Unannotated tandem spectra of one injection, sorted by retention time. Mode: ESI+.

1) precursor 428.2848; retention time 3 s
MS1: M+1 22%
m/e | INTENSITY
----- | -----
118.877 | 6
123.964 | 5
372.223 | 18
428.284 | 1000

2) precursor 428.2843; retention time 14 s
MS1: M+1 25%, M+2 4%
m/e | INTENSITY
----- | -----
94.096 | 6
287.115 | 6
307.231 | 5
325.326 | 7
367.311 | 7
372.221 | 14
428.284 | 1000

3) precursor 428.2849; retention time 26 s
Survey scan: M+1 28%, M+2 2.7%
m/e | INTENSITY
----- | -----
60.930 | 5
62.949 | 6
80.954 | 5
183.088 | 6
256.906 | 5
270.847 | 6
372.222 | 18
401.819 | 6
428.285 | 1000

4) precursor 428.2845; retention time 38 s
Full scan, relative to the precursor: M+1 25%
m/e | INTENSITY
----- | -----
218.291 | 20
316.158 | 5
372.223 | 16
428.284 | 1000

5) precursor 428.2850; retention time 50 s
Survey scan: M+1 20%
m/e | INTENSITY
----- | -----
218.281 | 10
372.222 | 19
428.285 | 1000

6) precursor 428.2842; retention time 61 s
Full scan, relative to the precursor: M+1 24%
m/e | INTENSITY
----- | -----
179.212 | 6
215.747 | 31
238.067 | 5
319.285 | 6
343.403 | 5
372.221 | 16
428.284 | 1000

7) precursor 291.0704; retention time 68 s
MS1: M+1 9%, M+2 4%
m/e | INTENSITY
----- | -----
159.028 | 1000
291.070 | 74

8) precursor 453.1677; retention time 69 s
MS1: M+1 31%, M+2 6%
m/e | INTENSITY
----- | -----
65.949 | 44
100.113 | 82
169.987 | 65
208.102 | 41
227.139 | 79
333.130 | 45
453.166 | 1000

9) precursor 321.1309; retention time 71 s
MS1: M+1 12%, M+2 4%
m/e | INTENSITY
----- | -----
83.086 | 10
119.925 | 64
144.833 | 9
176.900 | 8
303.138 | 9
303.207 | 19
304.190 | 11
321.131 | 1000

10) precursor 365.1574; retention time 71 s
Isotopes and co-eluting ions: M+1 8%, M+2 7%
m/e | INTENSITY
----- | -----
51.910 | 11
126.052 | 58
154.122 | 12
171.149 | 15
201.934 | 97
203.053 | 32
216.171 | 59
240.232 | 24
262.213 | 54
307.272 | 79
329.213 | 13
365.157 | 1000

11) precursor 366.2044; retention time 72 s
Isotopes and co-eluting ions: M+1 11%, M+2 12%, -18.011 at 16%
m/e | INTENSITY
----- | -----
56.041 | 112
60.887 | 220
60.890 | 134
79.910 | 136
101.920 | 158
130.052 | 136
163.897 | 182
215.082 | 1000
294.164 | 147
308.079 | 143
308.274 | 219
323.755 | 138
348.213 | 380

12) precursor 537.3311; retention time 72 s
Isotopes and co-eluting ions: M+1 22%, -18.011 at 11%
m/e | INTENSITY
----- | -----
55.957 | 16
294.352 | 22
350.218 | 33
537.333 | 1000

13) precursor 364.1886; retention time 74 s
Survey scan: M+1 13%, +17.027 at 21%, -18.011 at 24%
m/e | INTENSITY
----- | -----
193.169 | 562
193.941 | 612
194.116 | 617
244.034 | 542
248.124 | 685
346.201 | 1000

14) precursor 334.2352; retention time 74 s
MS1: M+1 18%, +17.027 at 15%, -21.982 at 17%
m/e | INTENSITY
----- | -----
316.226 | 6
334.235 | 1000

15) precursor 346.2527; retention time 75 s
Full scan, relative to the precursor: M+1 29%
m/e | INTENSITY
----- | -----
118.065 | 47
200.143 | 84
264.174 | 131
346.252 | 1000

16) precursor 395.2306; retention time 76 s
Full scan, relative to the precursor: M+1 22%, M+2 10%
m/e | INTENSITY
----- | -----
66.996 | 19
137.977 | 18
215.150 | 63
215.177 | 75
302.159 | 20
309.879 | 17
377.239 | 22
395.230 | 1000

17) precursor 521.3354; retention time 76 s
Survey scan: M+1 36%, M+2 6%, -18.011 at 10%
m/e | INTENSITY
----- | -----
101.993 | 52
143.842 | 53
194.115 | 115
208.135 | 69
210.110 | 534
215.169 | 388
226.085 | 240
252.120 | 90
292.225 | 57
316.225 | 53
318.243 | 111
334.238 | 1000
350.225 | 64

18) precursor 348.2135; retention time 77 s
m/e | INTENSITY
----- | -----
88.038 | 6
207.071 | 7
215.228 | 47
220.130 | 13
222.110 | 13
330.207 | 19
348.217 | 1000

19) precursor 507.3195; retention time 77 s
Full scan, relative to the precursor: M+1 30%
m/e | INTENSITY
----- | -----
194.116 | 32
196.095 | 75
210.110 | 117
212.068 | 74
217.062 | 71
292.225 | 20
318.243 | 32
318.291 | 19
320.255 | 120
334.241 | 136
431.139 | 17
507.321 | 1000

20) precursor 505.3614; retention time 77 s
m/e | INTENSITY
----- | -----
158.197 | 21
194.117 | 25
210.088 | 35
210.110 | 717
215.233 | 132
240.233 | 35
290.210 | 29
318.240 | 1000
332.219 | 30
334.235 | 57
470.336 | 21

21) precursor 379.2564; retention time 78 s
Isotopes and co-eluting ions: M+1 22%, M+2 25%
m/e | INTENSITY
----- | -----
316.227 | 5
334.235 | 75
361.247 | 16
379.257 | 1000

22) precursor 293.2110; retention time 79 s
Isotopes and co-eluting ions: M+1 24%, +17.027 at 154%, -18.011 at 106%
m/e | INTENSITY
----- | -----
55.055 | 38
57.071 | 61
67.055 | 46
81.070 | 61
85.065 | 59
93.070 | 50
95.049 | 51
95.086 | 69
107.086 | 47
109.101 | 71
121.101 | 46
123.081 | 70
125.096 | 33
133.101 | 48
137.096 | 230
149.096 | 38
151.112 | 89
163.112 | 60
247.206 | 46
275.200 | 187
276.204 | 79
293.210 | 1000

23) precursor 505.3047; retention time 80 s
m/e | INTENSITY
----- | -----
210.110 | 713
240.233 | 51
302.203 | 27
317.228 | 24
318.241 | 1000
332.222 | 33
334.236 | 37
393.684 | 22

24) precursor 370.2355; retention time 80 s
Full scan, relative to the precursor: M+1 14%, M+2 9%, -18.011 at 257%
m/e | INTENSITY
----- | -----
80.032 | 159
100.112 | 187
108.120 | 136
108.929 | 152
127.853 | 132
174.022 | 142
215.867 | 1000
217.849 | 161
302.199 | 231
304.889 | 169
319.003 | 154
324.325 | 351
334.234 | 654

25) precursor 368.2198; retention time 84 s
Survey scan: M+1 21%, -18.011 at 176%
m/e | INTENSITY
----- | -----
83.990 | 210
85.029 | 412
135.032 | 179
194.115 | 1000
210.110 | 241
224.125 | 375
293.921 | 184
332.220 | 488
350.229 | 589

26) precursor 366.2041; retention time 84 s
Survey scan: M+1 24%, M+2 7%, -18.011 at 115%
m/e | INTENSITY
----- | -----
82.055 | 80
86.056 | 85
180.100 | 107
194.116 | 202
210.111 | 256
222.111 | 146
224.126 | 127
266.137 | 173
280.152 | 1000
310.756 | 88
348.215 | 492

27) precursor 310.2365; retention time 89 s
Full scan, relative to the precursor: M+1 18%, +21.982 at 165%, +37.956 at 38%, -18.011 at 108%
m/e | INTENSITY
----- | -----
57.070 | 26
83.086 | 23
85.101 | 21
95.086 | 31
109.101 | 29
113.096 | 28
121.101 | 25
125.096 | 27
127.112 | 22
133.101 | 23
137.096 | 36
149.096 | 35
163.112 | 30
170.118 | 30
217.072 | 35
247.205 | 95
257.190 | 31
265.216 | 44
275.200 | 165
292.227 | 86
293.211 | 314
310.235 | 1000

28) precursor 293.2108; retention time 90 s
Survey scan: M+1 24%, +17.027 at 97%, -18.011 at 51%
m/e | INTENSITY
----- | -----
57.071 | 48
67.055 | 33
81.070 | 35
93.070 | 28
95.050 | 57
95.086 | 39
107.086 | 24
109.101 | 29
113.096 | 28
121.101 | 27
127.112 | 27
137.096 | 44
149.096 | 46
151.112 | 42
163.112 | 51
165.128 | 32
181.122 | 25
223.133 | 33
247.206 | 145
275.201 | 136
276.202 | 32
293.209 | 1000

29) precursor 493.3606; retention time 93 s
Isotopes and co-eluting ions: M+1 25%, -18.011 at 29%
m/e | INTENSITY
----- | -----
102.128 | 51
131.130 | 7
168.138 | 9
196.094 | 179
196.115 | 10
224.124 | 11
227.138 | 8
292.226 | 15
306.242 | 14
320.256 | 188
413.318 | 10
473.064 | 9
493.361 | 1000

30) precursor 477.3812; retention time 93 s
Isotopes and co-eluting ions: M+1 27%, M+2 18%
m/e | INTENSITY
----- | -----
60.082 | 29
102.128 | 1000
182.079 | 45
210.110 | 25
216.916 | 45
290.209 | 56
318.240 | 81
335.230 | 54
349.246 | 25
363.261 | 46

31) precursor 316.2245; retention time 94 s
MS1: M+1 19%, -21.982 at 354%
m/e | INTENSITY
----- | -----
57.071 | 7
69.070 | 14
81.070 | 12
83.086 | 15
85.029 | 14
95.086 | 15
97.101 | 10
109.101 | 8
111.117 | 8
111.882 | 6
112.975 | 7
123.117 | 7
245.225 | 9
249.902 | 5
250.933 | 8
263.234 | 14
280.262 | 8
288.249 | 12
316.223 | 1000

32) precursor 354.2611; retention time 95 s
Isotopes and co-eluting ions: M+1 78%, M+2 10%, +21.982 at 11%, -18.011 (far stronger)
m/e | INTENSITY
----- | -----
51.070 | 7
100.112 | 14
202.774 | 7
302.203 | 8
354.262 | 1000

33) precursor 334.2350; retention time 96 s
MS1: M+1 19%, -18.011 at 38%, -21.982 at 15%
m/e | INTENSITY
----- | -----
60.978 | 7
334.236 | 1000

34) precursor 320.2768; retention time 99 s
m/e | INTENSITY
----- | -----
83.086 | 8
108.870 | 8
164.126 | 94
178.141 | 167
192.157 | 172
206.173 | 14
208.151 | 11
303.229 | 19
320.278 | 1000

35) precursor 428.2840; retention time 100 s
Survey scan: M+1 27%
m/e | INTENSITY
----- | -----
221.864 | 5
372.225 | 15
385.791 | 5
428.285 | 1000

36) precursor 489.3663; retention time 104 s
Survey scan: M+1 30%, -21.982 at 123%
m/e | INTENSITY
----- | -----
55.055 | 11
110.049 | 11
112.149 | 11
128.954 | 13
138.951 | 12
150.089 | 24
207.125 | 21
210.073 | 16
210.110 | 27
220.132 | 61
238.105 | 42
302.267 | 27
304.225 | 18
318.241 | 15
471.359 | 16
489.368 | 1000

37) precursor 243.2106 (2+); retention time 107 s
m/e | INTENSITY
----- | -----
67.055 | 19
95.086 | 23
105.070 | 22
117.070 | 22
119.086 | 28
121.101 | 31
131.086 | 69
133.101 | 30
135.117 | 22
142.159 | 39
143.162 | 49
145.101 | 73
147.117 | 38
159.117 | 81
161.133 | 55
173.133 | 105
175.148 | 23
185.209 | 22
187.148 | 71
187.225 | 48
201.164 | 36
243.211 | 1000

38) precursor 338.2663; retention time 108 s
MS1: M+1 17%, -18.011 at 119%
m/e | INTENSITY
----- | -----
216.677 | 12
338.266 | 1000

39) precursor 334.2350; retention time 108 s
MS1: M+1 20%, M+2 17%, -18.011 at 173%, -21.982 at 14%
m/e | INTENSITY
----- | -----
60.977 | 8
334.235 | 1000

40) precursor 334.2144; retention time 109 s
m/e | INTENSITY
----- | -----
217.160 | 1000

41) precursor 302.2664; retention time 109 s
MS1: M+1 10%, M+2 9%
m/e | INTENSITY
----- | -----
284.256 | 32
302.267 | 1000

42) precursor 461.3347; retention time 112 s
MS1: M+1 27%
m/e | INTENSITY
----- | -----
69.070 | 20
71.970 | 21
128.851 | 20
147.850 | 22
182.079 | 418
196.095 | 89
210.110 | 1000
274.213 | 50
302.177 | 27
461.329 | 387

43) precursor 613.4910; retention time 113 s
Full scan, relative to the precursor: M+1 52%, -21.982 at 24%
m/e | INTENSITY
----- | -----
60.965 | 168
89.061 | 117
214.799 | 247
214.825 | 583
245.836 | 103
302.203 | 160
318.241 | 1000
345.804 | 100

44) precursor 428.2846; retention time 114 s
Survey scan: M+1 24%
m/e | INTENSITY
----- | -----
60.980 | 9
63.015 | 5
302.154 | 9
325.331 | 6
372.221 | 14
428.285 | 1000

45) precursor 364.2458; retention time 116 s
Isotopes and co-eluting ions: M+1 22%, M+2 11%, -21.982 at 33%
m/e | INTENSITY
----- | -----
56.968 | 11
217.224 | 19
217.248 | 27
248.227 | 10
253.816 | 12
291.710 | 10
302.245 | 28
305.247 | 14
318.209 | 14
320.254 | 19
336.218 | 32
364.244 | 1000

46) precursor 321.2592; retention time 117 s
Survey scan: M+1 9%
m/e | INTENSITY
----- | -----
216.960 | 23
280.264 | 15
321.259 | 1000

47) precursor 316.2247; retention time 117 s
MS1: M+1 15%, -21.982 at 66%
m/e | INTENSITY
----- | -----
217.864 | 13
316.225 | 1000

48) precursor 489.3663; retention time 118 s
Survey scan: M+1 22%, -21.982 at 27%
m/e | INTENSITY
----- | -----
131.989 | 19
191.116 | 51
210.110 | 440
210.131 | 35
234.938 | 20
238.143 | 51
290.857 | 21
302.245 | 28
318.240 | 45
320.257 | 26
402.399 | 21
489.367 | 1000

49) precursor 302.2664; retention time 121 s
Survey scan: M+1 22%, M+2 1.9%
m/e | INTENSITY
----- | -----
302.267 | 1000

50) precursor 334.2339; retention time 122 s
m/e | INTENSITY
----- | -----
55.802 | 27
60.713 | 37
78.835 | 26
128.417 | 23
216.699 | 123
317.259 | 34
334.237 | 1000

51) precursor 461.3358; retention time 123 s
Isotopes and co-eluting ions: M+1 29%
m/e | INTENSITY
----- | -----
51.034 | 22
182.079 | 1000
182.155 | 41
196.095 | 86
210.110 | 308
302.244 | 104
461.329 | 330

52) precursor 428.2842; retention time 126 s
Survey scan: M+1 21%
m/e | INTENSITY
----- | -----
60.978 | 13
81.113 | 5
107.960 | 5
120.834 | 6
245.786 | 7
268.733 | 6
372.223 | 23
428.285 | 1000

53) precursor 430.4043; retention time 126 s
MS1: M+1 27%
m/e | INTENSITY
----- | -----
173.924 | 10
185.155 | 38
187.148 | 10
215.754 | 21
311.296 | 30
395.366 | 11
412.359 | 27
430.407 | 1000

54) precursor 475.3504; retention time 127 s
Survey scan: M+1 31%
m/e | INTENSITY
----- | -----
196.094 | 1000
210.110 | 61
224.126 | 58
475.350 | 216

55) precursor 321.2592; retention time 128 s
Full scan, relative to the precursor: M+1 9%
m/e | INTENSITY
----- | -----
60.974 | 10
60.978 | 7
280.264 | 24
321.259 | 1000

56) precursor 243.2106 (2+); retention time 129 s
m/e | INTENSITY
----- | -----
67.055 | 18
81.071 | 21
95.086 | 23
105.070 | 21
117.070 | 24
119.086 | 23
121.101 | 26
131.086 | 82
133.101 | 24
135.117 | 21
142.159 | 21
143.162 | 22
145.101 | 82
147.117 | 27
159.117 | 79
161.133 | 42
173.132 | 83
187.148 | 53
187.226 | 16
201.164 | 28
215.342 | 28
243.211 | 1000

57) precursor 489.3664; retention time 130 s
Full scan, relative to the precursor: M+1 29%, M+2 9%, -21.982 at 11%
m/e | INTENSITY
----- | -----
210.110 | 1000
215.002 | 51
489.367 | 423

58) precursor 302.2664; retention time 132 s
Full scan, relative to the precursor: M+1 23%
m/e | INTENSITY
----- | -----
216.014 | 12
302.267 | 1000

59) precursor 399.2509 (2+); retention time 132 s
m/e | INTENSITY
----- | -----
55.055 | 66
57.071 | 227
59.042 | 34
60.081 | 136
60.765 | 87
83.086 | 118
85.029 | 1000
86.032 | 173
101.097 | 167
102.128 | 64
109.102 | 36
143.010 | 62
163.172 | 33
199.073 | 224
216.005 | 211
263.279 | 37
293.470 | 39
296.294 | 342
299.162 | 44
302.204 | 34
340.256 | 39
343.704 | 33

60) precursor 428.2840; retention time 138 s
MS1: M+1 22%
m/e | INTENSITY
----- | -----
107.908 | 6
117.916 | 5
325.329 | 7
372.222 | 16
387.178 | 6
398.298 | 6
410.341 | 11
428.286 | 1000

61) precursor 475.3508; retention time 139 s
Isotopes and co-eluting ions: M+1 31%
m/e | INTENSITY
----- | -----
196.094 | 1000
210.110 | 21
475.350 | 155

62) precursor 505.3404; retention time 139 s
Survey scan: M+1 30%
m/e | INTENSITY
----- | -----
75.893 | 41
210.110 | 1000
215.241 | 327
226.083 | 359
240.232 | 103
318.242 | 187
338.788 | 51
404.007 | 46
435.142 | 48
505.333 | 538

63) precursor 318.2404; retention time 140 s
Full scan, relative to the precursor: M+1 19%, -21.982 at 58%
m/e | INTENSITY
----- | -----
217.860 | 12
318.240 | 1000

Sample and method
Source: Mus musculus
Acquired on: Thermo Q Exactive HF-X Orbitrap
Method: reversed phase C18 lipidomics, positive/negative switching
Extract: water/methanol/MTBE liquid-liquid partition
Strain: C57BL/6J
Material: liver
Genotype: p53 K316P mutant
Sample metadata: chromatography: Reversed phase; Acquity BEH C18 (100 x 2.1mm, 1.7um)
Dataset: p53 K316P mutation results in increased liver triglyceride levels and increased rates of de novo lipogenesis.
